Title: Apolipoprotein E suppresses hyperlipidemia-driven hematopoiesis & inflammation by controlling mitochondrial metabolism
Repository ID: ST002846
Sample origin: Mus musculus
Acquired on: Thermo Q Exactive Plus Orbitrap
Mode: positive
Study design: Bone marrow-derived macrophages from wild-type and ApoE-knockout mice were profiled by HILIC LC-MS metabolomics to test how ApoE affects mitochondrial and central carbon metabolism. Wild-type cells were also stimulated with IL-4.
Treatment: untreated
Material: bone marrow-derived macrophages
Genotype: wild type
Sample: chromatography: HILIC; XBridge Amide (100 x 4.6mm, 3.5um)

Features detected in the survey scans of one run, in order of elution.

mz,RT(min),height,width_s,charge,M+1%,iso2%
375.9557,12.72,4.0e5,10,-,-,-
565.0096,12.72,3.9e5,8,-,-,-
231.9885,12.72,3.0e5,10,-,-,-
170.0923,12.72,2.9e5,7,-,-,-
279.6861,12.72,2.9e5,12,2,30,-
191.0663,12.72,2.6e5,10,-,-,-
275.0516,12.72,2.2e5,10,-,-,-
133.0739,12.72,2.1e5,8,-,-,-
248.0877,12.72,1.8e5,12,-,-,-
195.0167,12.72,1.6e5,10,-,-,-
235.0219,12.72,1.5e5,10,-,-,-
439.1557,12.72,1.4e5,12,-,-,-
391.9298,12.72,1.3e5,7,-,-,-
194.0323,12.72,1.2e5,10,-,-,-
397.9374,12.72,1.1e5,8,-,-,-
506.2777,12.72,1.1e5,17,-,-,-
296.1159,12.72,7.9e4,17,-,-,-
122.9950,12.72,6.3e4,7,-,-,-
297.9730,12.72,6.1e4,8,-,-,-
169.0972,12.72,5.8e4,121,-,-,-
256.0070,12.74,1.5e6,10,1,4,-
359.1243,12.74,7.5e5,8,1,13,-
136.0482,12.74,5.8e5,12,-,-,-
212.0537,12.74,5.4e5,12,-,-,-
212.0515,12.74,3.5e5,10,-,-,-
367.0775,12.74,3.5e5,10,-,-,-
467.0428,12.74,3.4e5,8,-,-,-
634.1134,12.74,2.9e5,8,-,-,-
375.0980,12.74,2.7e5,8,-,-,-
386.1239,12.74,2.7e5,10,-,-,-
430.1614,12.74,2.6e5,7,-,-,-
281.0897,12.74,2.5e5,8,-,-,-
656.0957,12.74,2.3e5,7,-,-,-
461.0352,12.74,1.9e5,8,-,-,-
402.0976,12.74,1.7e5,8,-,-,-
304.0610,12.74,1.3e5,8,-,-,-
221.0033,12.74,1.3e5,8,-,-,-
489.0248,12.74,1.2e5,8,-,-,-
234.0372,12.74,1.2e5,10,-,-,-
469.0492,12.74,1.2e5,12,-,-,-
154.0587,12.74,1.1e5,10,-,-,-
334.1370,12.74,1.1e5,12,-,-,-
212.1565,12.74,9.8e4,12,-,-,-
271.9809,12.74,9.6e4,10,-,-,-
210.0740,12.74,7.6e4,7,-,-,-
291.0168,12.74,6.9e4,8,-,-,-
151.0841,12.74,5.4e4,12,-,-,-
253.9704,12.77,6.9e5,10,-,-,-
219.0504,12.77,2.9e5,15,-,-,-
277.9888,12.77,2.6e5,8,-,-,-
338.0099,12.77,2.4e5,10,-,-,-
389.0595,12.77,1.9e5,8,-,-,-
353.9837,12.77,1.3e5,8,-,-,-
257.1971,12.77,1.2e5,5,-,-,-
259.9784,12.77,1.2e5,10,-,-,-
332.0015,12.77,8.7e4,8,-,-,-
359.9915,12.77,8.6e4,7,-,-,-
293.9628,12.77,7.8e4,8,-,-,-
344.1134,12.77,7.3e4,20,-,-,-
411.0413,12.77,7.1e4,8,-,-,-
246.1812,12.77,6.5e4,24,-,-,-
303.0868,12.77,5.2e4,123,-,-,-
193.9980,12.80,2.0e5,17,-,-,-
229.1410,12.80,1.7e5,198,-,-,-
313.9653,12.80,1.4e5,10,-,-,-
335.9471,12.80,8.5e4,7,-,-,-
105.0460,12.83,8.7e4,43,-,-,-
178.0240,12.86,1.6e6,17,-,-,-
584.0884,12.86,1.1e6,14,1,18,4
200.0059,12.86,5.7e5,15,-,-,-
589.0439,12.86,4.6e5,14,1,15,-
611.0250,12.86,1.9e5,12,-,-,-
422.0359,12.86,1.6e5,14,-,-,-
405.0089,12.86,1.6e5,15,-,-,-
215.9799,12.86,1.2e5,15,-,-,-
221.9880,12.86,1.2e5,12,-,-,-
292.9596,12.86,7.5e4,15,-,-,-
134.9665,12.86,6.3e4,19,-,-,-
188.9996,12.86,5.9e4,39,-,-,-
284.9723,12.89,5.5e5,25,-,-,-
351.0014,12.89,2.5e5,20,-,-,-
164.9300,12.89,2.1e5,22,-,-,-
344.9843,12.89,1.7e5,14,-,-,-
218.9432,12.89,1.5e5,121,-,-,-
251.0323,12.89,1.1e5,49,-,-,-
633.0068,12.89,8.4e4,10,-,-,-
426.9877,12.89,6.0e4,12,-,-,-
242.9619,12.89,6.0e4,32,-,-,-
186.9867,12.89,5.9e4,17,-,-,-
626.9992,12.89,5.5e4,7,-,-,-
106.9965,12.89,5.5e4,54,-,-,-
187.0041,12.89,5.0e4,17,-,-,-
433.0045,12.89,5.0e4,12,-,-,-
180.9873,12.89,4.8e4,82,-,-,-
202.9693,12.91,1.5e6,53,1,4,7
222.0050,12.91,7.2e5,134,-,-,-
324.0590,12.91,6.5e5,10,1,9,-
80.9479,12.91,5.7e5,22,-,-,-
262.9818,12.91,3.5e5,25,-,-,-
291.0821,12.91,3.1e5,9,-,-,-
